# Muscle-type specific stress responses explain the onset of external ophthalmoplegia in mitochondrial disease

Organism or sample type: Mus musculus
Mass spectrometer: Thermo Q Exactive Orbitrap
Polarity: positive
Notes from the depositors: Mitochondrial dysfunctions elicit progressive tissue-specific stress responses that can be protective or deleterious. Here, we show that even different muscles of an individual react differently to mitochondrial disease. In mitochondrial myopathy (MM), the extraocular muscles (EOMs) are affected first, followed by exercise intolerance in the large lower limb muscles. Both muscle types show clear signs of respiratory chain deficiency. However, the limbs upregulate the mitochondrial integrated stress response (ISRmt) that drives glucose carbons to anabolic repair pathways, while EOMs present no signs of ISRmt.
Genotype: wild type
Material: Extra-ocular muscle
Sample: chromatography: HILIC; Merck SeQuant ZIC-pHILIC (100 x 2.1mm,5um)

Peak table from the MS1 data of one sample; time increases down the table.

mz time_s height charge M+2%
480.175 465 4.9e5 - -
59.796 465 3.9e5 - -
382.147 465 3.3e5 - -
133.049 465 3.2e5 - -
165.076 465 2.9e5 - -
59.795 465 2.6e5 - -
270.085 466 1.8e6 - -
218.139 466 1.6e6 - -
205.121 466 3.5e5 - -
118.094 466 3.2e5 - -
204.133 468 9.0e5 - -
314.146 468 5.8e5 - -
148.043 468 3.2e5 - -
61.028 468 1.5e5 - -
182.102 469 1.2e6 - -
119.035 469 1.2e6 - -
165.095 469 7.8e5 - -
327.008 469 5.1e5 - -
137.029 469 5.0e5 - -
61.011 469 4.2e5 - -
104.107 469 3.9e5 - -
55.029 469 3.1e5 - -
57.034 469 2.4e5 - -
84.064 469 2.3e5 - -
106.049 469 2.1e5 - -
67.029 469 1.6e5 - -
372.151 470 1.4e6 - -
137.053 470 9.8e5 - -
137.090 470 6.3e5 - -
559.150 470 2.9e5 - -
67.271 470 2.4e5 - -
239.149 470 1.8e5 - -
84.081 471 1.8e5 - -
85.028 472 6.7e5 - -
219.142 472 2.3e5 - -
332.164 473 8.4e5 - -
56.050 473 5.4e5 - -
102.055 473 4.8e5 - -
146.118 473 4.1e5 - -
134.031 473 2.2e5 - -
166.107 473 2.0e5 - -
70.065 473 1.4e5 - -
100.112 473 1.4e5 - -
137.003 475 5.1e5 - -
310.176 475 3.3e5 - -
268.104 475 2.4e5 - -
398.167 476 3.1e5 - -
139.007 476 2.0e5 - -
407.131 477 8.2e5 - -
139.045 477 7.5e5 - -
139.055 477 7.3e5 - -
137.087 477 2.9e5 - -
166.053 477 2.0e5 - -
93.045 477 1.8e5 - -
138.055 478 1.3e6 - -
140.047 478 6.8e5 - -
150.052 478 2.8e5 - -
356.156 478 1.3e5 - -
130.086 479 2.1e6 1 -
121.040 479 1.2e6 - -
97.040 479 3.0e5 - -
149.117 479 2.9e5 - -
102.066 479 1.8e5 - -
137.041 482 1.5e6 - -
469.133 482 8.7e5 1 -
223.129 482 3.9e5 - -
119.070 482 2.4e5 - -
218.079 482 2.2e5 - -
361.146 482 1.5e5 - -
350.103 483 8.6e5 - -
339.095 483 4.2e5 - -
57.034 483 1.1e5 - -
228.098 484 2.3e5 - -
137.032 484 1.6e5 - -
139.094 484 1.5e5 - -
132.077 484 1.5e5 - -
333.167 484 1.5e5 - -
89.060 484 1.2e5 - -
313.176 484 1.1e5 - -
332.147 485 4.1e5 - -
76.076 485 1.3e5 - -
168.123 486 2.2e5 - -
239.149 486 1.7e5 - -
256.175 486 1.6e5 - -
71.049 486 1.5e5 - -
205.121 486 1.5e5 - -
176.092 486 1.3e5 - -
232.118 487 4.0e5 - -
304.115 487 3.1e5 - -
401.097 487 2.8e5 - -
101.060 487 2.4e5 - -
249.147 487 1.8e5 - -
257.149 487 1.0e5 - -
133.072 489 4.6e5 - -
331.002 489 2.0e5 - -
144.982 490 9.7e5 - -
147.076 490 2.2e5 - -
165.031 490 1.2e5 - -
73.016 490 1.0e5 - -
212.118 491 1.8e5 - -
137.081 492 3.0e5 - -
118.065 492 1.9e5 - -
99.092 492 1.1e5 - -
239.139 493 2.0e6 - -
213.123 493 1.5e6 - -
194.048 493 1.2e6 - -
212.104 493 1.0e6 - -
170.060 493 1.0e6 - -
159.092 493 9.8e5 - -
261.144 493 5.7e5 - -
266.077 493 5.3e5 - -
329.005 493 4.2e5 - -
199.064 493 4.1e5 - -
167.107 493 3.8e5 - -
193.134 493 3.5e5 - -
183.102 493 3.0e5 - -
118.082 493 2.8e5 - -
160.076 493 2.3e5 - -
223.034 493 2.3e5 - -
192.050 493 2.2e5 - -
186.222 493 1.6e5 - -
169.086 493 1.5e5 - -
87.044 493 1.5e5 - -
196.170 493 1.5e5 - -
186.112 493 1.2e5 - -
119.093 493 1.2e5 - -
158.081 493 1.2e5 - -
195.102 493 1.2e5 - -
201.112 493 1.1e5 - -
211.133 493 1.1e5 - -
231.123 493 9.5e4 - -
405.142 494 5.9e5 - -
60.058 494 4.1e5 - -
182.048 494 2.5e5 - -
308.047 494 1.9e5 - -
146.027 494 1.7e5 - -
270.145 494 1.7e5 - -
102.128 494 1.3e5 - -
202.107 494 1.1e5 - -
430.157 495 1.9e6 - -
279.159 495 1.6e5 - -
137.090 495 1.6e5 - -
439.193 495 1.5e5 - -
130.065 495 1.4e5 - -
409.186 497 2.5e5 - -
213.112 497 1.2e5 - -
146.060 498 1.3e6 - -
144.081 498 1.2e6 1 -
138.098 498 2.0e5 - -
246.134 498 1.5e5 - -
197.117 498 1.0e5 - -
416.185 499 3.7e5 - -
118.082 499 3.1e5 - -
118.065 499 2.9e5 - -
203.139 499 1.5e5 - -
256.165 499 1.5e5 - -
93.057 499 1.2e5 - -
133.076 499 1.0e5 - -
227.114 500 3.8e5 - -
132.081 500 3.5e5 - -
431.160 500 3.4e5 - -
143.073 500 2.6e5 - -
208.072 500 2.1e5 - -
170.117 500 1.6e5 - -
152.071 500 9.8e4 - -
239.128 500 9.3e4 - -
158.045 501 2.7e5 - -
196.108 501 2.0e5 - -
147.063 501 1.4e5 - -
246.206 501 1.0e5 - -
153.041 502 1.3e6 - -
284.134 502 6.0e5 - -
138.060 502 5.8e5 - -
236.164 502 5.6e5 - -
175.071 502 5.1e5 - -
359.103 502 1.8e5 - -
142.065 502 1.7e5 - -
286.114 502 1.5e5 - -
171.063 502 1.4e5 - -
206.095 502 1.3e5 - -
143.107 502 1.2e5 - -
428.202 502 9.5e4 - -
177.087 504 6.8e5 - -
295.129 504 5.6e5 - -
140.059 504 4.0e5 - -
240.142 504 3.3e5 - -
140.062 504 3.0e5 - -
257.124 504 3.0e5 - -
138.062 504 2.4e5 - -
212.084 504 2.3e5 - -
390.132 504 2.2e5 - -
138.013 504 1.6e5 - -
98.984 504 1.4e5 - -
267.107 504 1.0e5 - -
201.087 504 9.8e4 - -
307.044 505 1.4e6 - -
218.211 505 2.5e5 - -
67.029 505 1.1e5 - -
714.467 505 1.1e5 - -
138.066 506 2.0e6 - -
275.160 506 1.3e6 1 -
155.010 506 8.8e5 - -
205.118 506 3.3e5 - -
575.124 506 2.7e5 - -
631.121 506 1.5e5 - -
441.172 506 1.3e5 - -
248.095 506 1.0e5 - -
123.055 507 2.0e6 1 -
61.040 507 1.6e6 - -
127.050 507 1.0e6 1 -
112.050 507 9.7e5 - -
172.037 507 2.0e5 - -
309.042 507 1.3e5 - -
256.175 507 1.2e5 - -
332.097 507 9.9e4 - -
173.092 508 1.5e6 - -
292.175 508 3.4e5 - -
245.161 508 2.4e5 - -
215.094 508 1.5e5 - -
229.164 508 1.3e5 - -
198.043 509 8.6e5 - -
130.061 509 1.7e5 - -
200.103 509 1.7e5 - -
216.054 511 1.2e5 - -
180.032 511 1.0e5 - -
189.112 511 9.6e4 - -
512.173 512 2.3e6 1 5
220.118 512 3.2e5 - -
236.149 512 1.9e5 - -
174.095 512 1.3e5 - -
332.134 512 1.1e5 - -
206.139 514 1.3e5 - -
218.114 515 5.6e5 - -
245.090 515 1.9e5 - -
229.166 515 1.6e5 - -
416.177 515 1.0e5 - -
174.149 518 8.3e5 - -
204.134 518 3.8e5 - -
338.341 518 2.0e5 - -
455.180 519 7.9e5 1 -
302.146 519 3.7e5 - -
178.107 519 2.7e5 - -
131.082 519 9.6e4 - -
138.066 520 2.1e6 - -
266.075 520 6.7e5 - -
188.128 520 6.0e5 - -
146.980 520 5.3e5 - -
193.097 520 2.3e5 - -
217.155 520 1.6e5 - -
419.315 520 1.6e5 - -
176.071 520 1.3e5 - -
148.097 521 2.2e6 - -
60.058 521 6.5e5 - -
105.068 521 1.4e5 - -
184.170 521 1.3e5 - -
135.101 521 1.2e5 - -
144.982 522 1.0e6 - -
129.102 522 3.9e5 - -
104.074 522 1.6e5 - -
61.040 524 1.4e6 - -
282.049 524 6.8e5 - -
265.138 524 5.2e5 - -
434.337 524 2.2e5 - -
189.087 524 2.0e5 - -
149.023 524 1.5e5 - -
204.087 525 1.0e6 - -
250.051 525 6.7e5 - -
203.183 525 3.6e5 - -
367.143 525 3.4e5 - -
139.073 525 3.2e5 - -
186.076 525 2.9e5 - -
258.108 525 2.3e5 - -
204.098 525 1.6e5 - -
149.100 525 1.6e5 - -
229.145 525 1.5e5 - -
104.067 525 1.4e5 - -
267.059 525 1.2e5 - -
476.225 525 9.7e4 - -
118.082 526 6.7e5 - -
147.076 526 4.5e5 - -
244.080 526 2.5e5 - -
55.054 526 1.8e5 - -
189.123 526 1.7e5 - -
70.065 526 1.6e5 - -
192.159 526 1.6e5 - -
391.284 526 1.2e5 - -
228.069 526 1.2e5 - -
60.058 527 5.3e5 - -
212.084 527 2.6e5 - -
207.098 527 2.4e5 - -
114.091 527 2.4e5 - -
386.166 527 1.5e5 - -
222.097 528 6.4e5 - -
59.068 528 2.8e5 - -
113.035 528 2.1e5 - -
260.053 528 1.7e5 - -
126.066 528 1.2e5 - -
205.090 528 1.1e5 - -
315.122 528 1.1e5 - -
244.118 528 9.9e4 - -
60.064 529 1.5e6 - -
140.143 529 1.2e6 - -
244.129 529 7.0e5 - -
59.059 529 6.6e5 - -
147.047 529 5.5e5 - -
234.077 529 4.6e5 - -
356.217 529 4.4e5 1 -
203.139 529 3.4e5 - -
248.124 529 2.8e5 - -
116.099 529 2.4e5 - -
141.113 529 1.6e5 - -
385.255 529 1.5e5 - -
390.191 529 1.5e5 - -
73.078 529 1.5e5 - -
128.071 529 1.2e5 - -
185.117 529 9.6e4 - -
86.060 531 6.5e5 - -
164.074 531 5.2e5 - -
159.113 531 5.2e5 - -
339.176 531 2.8e5 - -
96.081 531 2.3e5 - -
225.116 531 2.2e5 - -
247.129 531 1.4e5 - -
112.087 531 1.3e5 - -
322.187 531 1.0e5 - -
352.171 532 7.6e5 1 -
119.083 532 5.4e5 - -
214.099 532 3.5e5 - -
162.076 532 2.3e5 - -
188.092 532 2.0e5 - -
80.049 532 1.6e5 - -
243.134 532 1.3e5 - -
59.049 532 1.2e5 - -
59.062 533 9.0e5 - -
273.048 533 7.7e5 - -
118.090 533 5.3e5 - -
257.074 533 4.1e5 - -
329.174 533 3.4e5 - -
55.055 533 3.3e5 - -
118.093 533 2.4e5 - -
168.069 533 2.1e5 - -
119.093 533 1.8e5 - -
118.051 533 1.7e5 - -
235.165 533 1.4e5 - -
374.214 533 1.2e5 - -
314.138 533 1.1e5 - -
573.144 533 1.0e5 - -
152.057 534 9.8e5 1 -
235.092 534 4.3e5 - -
298.124 534 1.4e5 - -
132.090 534 1.0e5 - -
378.133 535 5.4e5 1 -
154.134 535 3.6e5 - -
144.102 535 2.7e5 - -
364.171 535 1.7e5 - -
95.060 535 1.7e5 - -
281.113 535 1.2e5 - -
245.132 535 1.2e5 - -
196.097 535 1.1e5 - -
228.232 535 1.1e5 - -
238.086 535 9.7e4 - -
114.066 536 1.9e6 1 -
116.103 536 1.3e6 - -
84.081 536 8.2e5 - -
60.058 536 5.4e5 - -
398.166 536 1.8e5 - -
56.062 536 1.4e5 - -
157.061 536 1.0e5 - -
212.108 536 1.0e5 - -
116.140 538 3.7e5 - -
103.050 538 3.6e5 - -
341.174 538 3.4e5 - -
117.113 538 2.3e5 - -
338.155 538 1.9e5 - -
60.045 538 1.7e5 - -
280.150 538 1.2e5 - -
430.157 539 6.8e5 - -
146.118 539 1.6e5 - -
81.070 539 1.3e5 - -
298.097 539 1.1e5 - -
141.147 540 2.2e5 - -
327.194 540 1.5e5 - -
100.084 541 4.0e5 - -
483.102 542 2.5e5 - -
354.238 542 2.0e5 - -
230.113 542 1.4e5 - -
82.065 542 1.0e5 - -
140.143 543 1.9e6 - -
166.072 543 1.9e6 - -
195.123 543 1.1e6 - -
194.118 543 8.3e5 - -
240.109 543 7.7e5 - -
203.103 543 7.6e5 - -
243.109 543 6.8e5 - -
217.107 543 6.8e5 - -
234.133 543 5.8e5 - -
139.018 543 5.7e5 - -
215.139 543 5.4e5 - -
187.108 543 5.0e5 - -
176.128 543 4.9e5 - -
